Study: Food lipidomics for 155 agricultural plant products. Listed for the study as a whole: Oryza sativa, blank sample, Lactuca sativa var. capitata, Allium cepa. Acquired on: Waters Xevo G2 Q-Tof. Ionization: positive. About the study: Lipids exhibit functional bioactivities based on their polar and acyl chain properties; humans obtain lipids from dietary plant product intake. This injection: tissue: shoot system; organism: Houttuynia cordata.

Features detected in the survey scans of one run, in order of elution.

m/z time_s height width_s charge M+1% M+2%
968.948 712 3.2e2 2 - - -
1388.273 712 3.0e2 2 1 97 -
170.153 712 3.0e2 1 - - -
714.499 712 2.8e2 3 - - -
389.335 712 5.3e2 3 - - -
199.170 712 4.7e2 3 - - -
1071.998 712 3.3e2 2 - - -
872.582 712 1.2e3 8 - - -
301.216 712 4.8e2 1 - - -
190.960 713 8.1e2 4 - - -
993.969 713 3.5e2 2 - - -
118.087 713 3.0e2 3 - - -
151.126 714 3.3e2 6 - - -
195.120 714 3.1e2 2 - - -
207.163 714 3.0e2 3 - - -
968.944 714 5.0e2 2 - - -
139.043 715 3.8e2 1 - - -
155.115 715 2.8e2 2 - - -
391.287 715 1.4e3 2 - - -
188.951 715 7.6e2 1 - - -
171.150 715 7.0e2 5 - - -
279.164 715 5.0e2 2 - - -
142.116 715 4.7e2 2 - - -
199.168 715 4.3e2 2 - - -
1449.411 715 3.9e2 1 - - -
1018.972 716 3.6e2 5 1 69 -
129.102 716 5.6e2 3 - - -
362.314 716 3.3e2 1 - - -
158.155 716 3.7e2 2 - - -
139.124 716 8.7e2 1 - - -
301.219 716 6.4e2 4 - - -
389.341 717 5.0e2 4 - - -
155.112 717 3.9e2 2 - - -
207.158 717 5.1e2 2 - - -
190.956 717 1.1e3 4 - - -
153.102 717 5.7e2 2 - - -
428.369 717 4.0e2 2 - - -
688.488 717 2.8e2 2 - - -
128.108 718 4.2e2 2 - - -
199.170 718 3.0e2 2 - - -
872.560 718 7.8e2 3 - - -
167.034 718 4.8e2 2 - - -
139.119 718 3.8e2 3 - - -
375.326 718 3.2e2 3 - - -
151.122 718 2.9e2 2 - - -
427.382 719 5.4e2 2 - - -
872.583 719 8.2e2 2 - - -
125.108 719 5.8e2 5 - - -
392.288 719 4.7e2 11 - - -
149.024 719 1.2e3 5 - - -
361.316 720 5.1e2 2 1 32 -
392.295 720 3.4e2 2 - - -
171.140 720 2.9e2 1 - - -
279.162 720 5.2e2 2 - - -
1082.044 720 2.9e2 2 - - -
873.554 720 4.9e2 2 - - -
199.171 721 3.2e2 2 - - -
149.022 721 9.5e2 3 - - -
301.220 721 4.8e2 3 - - -
149.931 722 1.2e3 10 - - -
151.124 722 4.8e2 2 - - -
188.960 722 8.8e2 4 - - -
1450.395 722 4.9e2 1 - - -
207.163 722 3.2e2 2 - - -
714.503 722 2.9e2 3 - - -
171.150 723 5.1e2 3 - - -
235.171 723 3.1e2 2 - - -
784.574 723 3.2e2 1 - - -
338.339 723 3.9e2 4 - - -
118.090 723 3.7e2 3 - - -
129.101 724 7.1e2 2 - - -
1141.065 724 5.9e2 2 1 44 -
427.367 724 5.9e2 2 - - -
167.035 724 4.9e2 4 - - -
872.569 724 9.7e2 3 1 44 -
690.497 724 2.7e2 2 - - -
158.156 724 5.4e2 1 - - -
403.236 724 3.3e2 2 - - -
188.957 725 1.1e3 11 - - -
427.380 725 8.7e2 2 - - -
171.134 725 3.7e2 3 - - -
536.407 725 2.8e2 1 - - -
389.336 725 4.9e2 3 - - -
690.513 725 4.5e2 2 - - -
876.792 725 4.3e2 2 - - -
872.579 726 1.3e3 4 - - -
1297.237 726 3.4e2 1 - - -
170.127 726 1.0e3 3 - - -
392.286 726 4.8e2 3 - - -
188.961 727 1.2e3 4 - - -
129.102 727 7.7e2 2 - - -
183.151 727 5.6e2 1 - - -
1141.077 727 4.4e2 2 - - -
1141.127 727 3.6e2 2 - - -
391.283 727 1.8e3 23 - - -
171.148 727 6.4e2 2 - - -
156.110 727 5.1e2 1 - - -
151.124 727 3.7e2 7 - - -
206.153 727 3.6e2 2 - - -
918.922 727 2.8e2 2 - - -
156.136 727 2.7e2 3 - - -
142.125 728 3.3e2 4 - - -
361.310 728 7.1e2 3 - - -
219.174 728 4.4e2 2 - - -
129.104 728 4.1e2 4 - - -
301.214 728 3.7e2 2 - - -
170.123 729 1.1e3 2 - - -
171.152 729 3.4e2 2 - - -
158.154 729 2.7e2 2 - - -
235.168 729 3.6e2 3 - - -
1142.088 729 2.8e2 4 - - -
873.573 730 5.0e2 2 - - -
871.575 730 1.6e3 10 - - -
114.091 731 5.4e2 3 - - -
251.185 731 3.3e2 4 - - -
149.022 731 1.1e3 4 - - -
171.150 731 4.9e2 6 - - -
155.119 732 3.7e2 2 - - -
918.932 732 3.0e2 4 - - -
188.958 732 9.8e2 6 - - -
147.931 732 1.2e3 8 - - -
129.101 733 7.6e2 1 - - -
1366.321 733 4.0e2 1 - - -
427.378 733 9.5e2 3 - - -
207.160 733 6.0e2 2 - - -
139.125 733 4.8e2 3 - - -
151.121 733 5.5e2 4 - - -
365.103 733 2.9e2 3 - - -
392.289 734 4.5e2 4 - - -
131.105 734 3.8e2 3 - - -
169.132 734 1.5e3 3 - - -
149.932 734 1.2e3 3 - - -
301.215 734 3.2e2 3 - - -
871.579 734 1.4e3 2 - - -
361.293 734 6.4e2 2 - - -
188.963 735 6.3e2 2 - - -
170.119 735 5.3e2 2 - - -
125.107 735 6.7e2 2 - - -
392.286 735 4.3e2 3 - - -
198.160 735 3.6e2 2 - - -
361.315 736 6.8e2 2 - - -
301.219 736 3.9e2 2 - - -
139.120 737 4.8e2 4 - - -
151.125 737 2.8e2 4 - - -
391.283 737 1.5e3 9 - - -
389.342 737 7.5e2 3 - - -
782.572 737 3.2e2 4 - - -
361.309 737 4.4e2 5 - - -
155.120 737 3.0e2 3 - - -
279.158 737 5.0e2 3 - - -
872.578 738 8.8e2 5 - - -
139.124 738 3.7e2 2 - - -
1092.096 738 3.2e2 3 - - -
1264.187 738 4.5e2 2 - - -
129.104 738 4.4e2 4 - - -
688.499 739 4.1e2 2 - - -
301.214 739 7.2e2 2 - - -
199.171 739 2.7e2 2 - - -
391.288 739 1.6e3 3 1 32 -
147.924 739 4.6e2 2 - - -
151.120 739 4.3e2 3 - - -
206.159 739 4.0e2 2 - - -
128.107 740 5.8e2 6 - - -
114.093 740 4.4e2 6 - - -
970.929 740 3.0e2 3 - - -
170.130 740 1.4e3 11 - - -
871.578 740 1.3e3 4 - - -
279.156 740 4.2e2 1 - - -
419.316 740 2.9e2 2 - - -
338.333 740 3.6e2 2 - - -
1264.174 740 3.5e2 2 - - -
118.086 740 3.0e2 5 - - -
147.937 741 5.6e2 2 - - -
392.284 741 4.5e2 2 - - -
207.159 741 4.6e2 4 - - -
156.135 741 2.7e2 3 - - -
149.024 742 1.1e3 12 - - -
427.379 742 6.8e2 2 - - -
279.164 742 4.3e2 2 - - -
171.148 742 4.6e2 2 - - -
535.421 742 4.3e2 3 - - -
129.107 742 3.0e2 2 - - -
1092.104 742 4.1e2 1 - - -
361.295 742 3.9e2 1 - - -
390.354 743 5.7e2 2 - - -
171.151 743 4.8e2 4 - - -
279.097 743 2.8e2 2 - - -
871.575 743 1.6e3 6 - - -
361.314 743 4.7e2 3 - - -
450.348 743 3.8e2 3 - - -
139.127 743 3.0e2 3 - - -
183.149 744 5.2e2 6 - - -
1264.182 744 3.2e2 2 1 94 -
279.153 744 3.2e2 3 - - -
1091.059 744 5.4e2 5 - - -
427.374 744 4.7e2 2 - - -
251.185 744 3.6e2 3 - - -
1092.077 745 4.4e2 2 1 45 -
1118.087 745 3.5e2 1 - - -
389.341 745 4.5e2 5 - - -
